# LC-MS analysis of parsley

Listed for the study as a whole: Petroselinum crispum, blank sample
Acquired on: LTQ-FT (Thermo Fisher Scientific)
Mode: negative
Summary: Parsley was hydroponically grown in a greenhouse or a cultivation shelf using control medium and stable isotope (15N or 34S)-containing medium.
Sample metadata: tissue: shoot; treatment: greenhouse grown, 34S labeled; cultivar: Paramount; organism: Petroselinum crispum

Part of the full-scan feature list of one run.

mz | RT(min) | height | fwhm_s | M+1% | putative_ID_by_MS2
1167.414 | 56.34 | 1.6e5 | 15 | 51 |
615.143 | 56.64 | 1.3e5 | 15 | 28 |
615.171 | 56.67 | 2.8e7 | 22 | 31 |
1231.349 | 56.67 | 9.6e6 | 19 | 65 |
719.184 | 56.67 | 1.3e5 | 15 | 35 |
1335.364 | 56.71 | 1.4e5 | 15 | 73 |
1087.312 | 56.74 | 6.4e5 | 15 | 59 |
616.161 | 56.74 | 1.0e5 | 19 | - |
1173.307 | 56.85 | 6.6e6 | 12 | 61 |
469.151 | 56.85 | 2.1e5 | 53 | 27 |
1029.270 | 56.88 | 1.1e6 | 17 | 51 |
471.130 | 56.88 | 8.0e5 | 34 | 21 |
1173.259 | 56.88 | 1.9e5 | 21 | 81 |
1423.362 | 56.91 | 1.3e5 | 11 | 136 |
959.322 | 56.94 | 1.2e5 | 15 | 60 |
349.093 | 57.02 | 1.4e5 | 33 | - |
557.130 | 57.06 | 2.0e7 | 35 | 26 |
1115.265 | 57.10 | 2.5e7 | 27 | 60 |
557.118 | 57.13 | 1.3e5 | 18 | - |
1115.219 | 57.17 | 7.6e5 | 20 | 23 |
1394.341 | 57.17 | 5.8e5 | 21 | 156 |
1115.196 | 57.17 | 3.2e5 | 22 | 23 |
1115.772 | 57.17 | 1.8e5 | 21 | 30 |
513.140 | 57.24 | 5.7e6 | 33 | 24 |
831.234 | 57.55 | 3.7e5 | 16 | 36 |
572.136 | 57.75 | 1.0e5 | 17 | 55 |
801.203 | 57.83 | 1.1e5 | 20 | 39 |
833.251 | 58.17 | 1.1e5 | 16 | 37 |
925.480 | 58.26 | 1.8e5 | 13 | 52 |
471.129 | 58.61 | 8.5e5 | 23 | 24 |
733.197 | 58.77 | 9.5e5 | 20 | 35 |
689.208 | 58.77 | 5.6e5 | 20 | 33 |
615.171 | 59.29 | 5.7e5 | 21 | 29 |
933.319 | 59.38 | 1.2e5 | 16 | 50 |
689.208 | 59.52 | 1.4e5 | 19 | 31 |
1115.263 | 59.88 | 2.8e5 | 91 | - |
981.304 | 59.88 | 1.6e5 | 16 | 50 |
513.140 | 59.92 | 5.8e5 | 26 | 26 |
557.130 | 59.92 | 4.1e5 | 26 | 27 |
1029.267 | 60.46 | 1.9e5 | 108 | 51 |
1116.267 | 60.74 | 1.5e5 | 91 | - |
649.141 | 61.22 | 1.3e5 | 14 | 26 |
605.151 | 61.22 | 1.0e5 | 29 | 29 |
855.385 | 61.94 | 2.0e5 | 15 | 38 |
1034.489 | 63.50 | 1.2e5 | 26 | 47 |
926.447 | 64.34 | 4.2e5 | 14 | 47 |
924.452 | 64.34 | 1.8e5 | 14 | 46 |
1004.479 | 64.38 | 1.4e5 | 30 | 48 |
693.333 | 65.63 | 5.0e5 | 18 | 34 |
647.328 | 65.63 | 1.6e5 | 18 | 30 |
721.364 | 72.16 | 1.5e6 | 21 | 36 |
675.360 | 72.16 | 3.9e5 | 21 | 34 |
531.281 | 73.35 | 8.2e5 | 19 | 26 |
485.276 | 73.35 | 1.5e5 | 19 | 22 |
252.075 | 73.44 | 1.1e5 | 10 | 10 |
737.353 | 73.48 | 1.0e5 | 17 | 46 |
721.364 | 73.56 | 1.5e5 | 20 | 36 |
251.071 | 73.68 | 2.3e6 | 28 | 10 |
293.176 | 74.25 | 5.2e5 | 13 | 12 |
587.359 | 74.29 | 1.1e5 | 18 | 35 |
474.262 | 75.04 | 1.6e5 | 21 | 21 |
727.239 | 75.98 | 7.7e5 | 20 | 43 |
641.354 | 76.22 | 1.8e5 | 55 | 33 |
723.380 | 76.42 | 3.4e5 | 21 | 34 |
677.375 | 76.42 | 1.1e5 | 21 | 31 |
562.315 | 76.77 | 3.4e5 | 24 | 27 |
533.297 | 78.07 | 1.1e5 | 22 | 26 |
476.278 | 78.41 | 6.6e5 | 22 | 22 |
699.380 | 79.52 | 7.4e5 | 20 | 35 |
653.375 | 79.56 | 2.9e5 | 20 | 31 |
476.278 | 79.75 | 8.1e5 | 23 | 22 |
564.330 | 80.61 | 8.6e5 | 24 | 28 |
559.312 | 81.16 | 4.9e5 | 21 | 30 |
513.307 | 81.16 | 1.2e5 | 21 | 28 |
699.380 | 81.41 | 1.0e5 | 22 | 33 |
564.330 | 82.07 | 1.4e6 | 25 | 27 |
504.310 | 82.07 | 1.8e5 | 22 | 21 |
1083.664 | 82.07 | 1.1e5 | 17 | 58 |
559.312 | 82.39 | 1.2e5 | 22 | 28 |
431.244 | 83.19 | 1.3e6 | 29 | 23 |
452.278 | 83.62 | 1.0e6 | 24 | 19 |
905.563 | 83.67 | 1.1e5 | 19 | 38 | C42H87N2O14P2-
431.244 | 84.04 | 2.0e5 | 26 | 23 |
741.406 | 84.76 | 1.4e5 | 22 | 39 |
695.401 | 84.76 | 1.3e5 | 22 | 38 |
561.328 | 86.30 | 1.1e5 | 21 | 27 |
540.330 | 87.11 | 1.4e6 | 31 | 26 |
480.310 | 87.11 | 1.7e5 | 33 | - |
1035.663 | 87.15 | 1.2e5 | 25 | 52 |
753.406 | 91.20 | 1.0e5 | 21 | 38 |
869.489 | 92.02 | 1.9e5 | 60 | 48 |
915.495 | 92.06 | 1.9e5 | 48 | 46 |
802.559 | 94.56 | 1.6e6 | 363 | 47 | C43H81NO10P-
679.406 | 95.20 | 7.5e5 | 38 | 41 |
725.412 | 95.38 | 4.3e5 | 30 | 40 |
737.412 | 95.94 | 1.8e5 | 22 | 39 |
1088.796 | 99.98 | 1.4e5 | 11 | 83 |
821.468 | 100.16 | 2.8e5 | 13 | 46 |
707.438 | 100.67 | 3.0e5 | 20 | 39 |
753.443 | 100.71 | 4.0e5 | 20 | 41 |
821.469 | 100.71 | 1.2e5 | 13 | 46 |
765.443 | 100.92 | 1.5e5 | 18 | 41 |
937.610 | 101.43 | 3.0e5 | 52 | 52 |
807.490 | 101.65 | 4.4e5 | 13 | 43 |
963.625 | 102.04 | 4.9e5 | 52 | 54 |
805.475 | 102.30 | 1.5e5 | 13 | 44 |
999.864 | 103.08 | 1.0e5 | 119 | 76 |
907.542 | 104.32 | 1.8e5 | 24 | 49 |
953.547 | 104.40 | 1.6e6 | 26 | 53 |
989.642 | 104.93 | 1.8e5 | 16 | 58 |
802.561 | 104.93 | 1.2e5 | 29 | 41 |
605.151 | 105.12 | 3.0e5 | 15 | 24 |
336.859 | 105.15 | 4.0e5 | 13 | 4 |
482.789 | 105.15 | 1.2e5 | 13 | 5 |
628.719 | 105.15 | 1.1e5 | 13 | 11 |
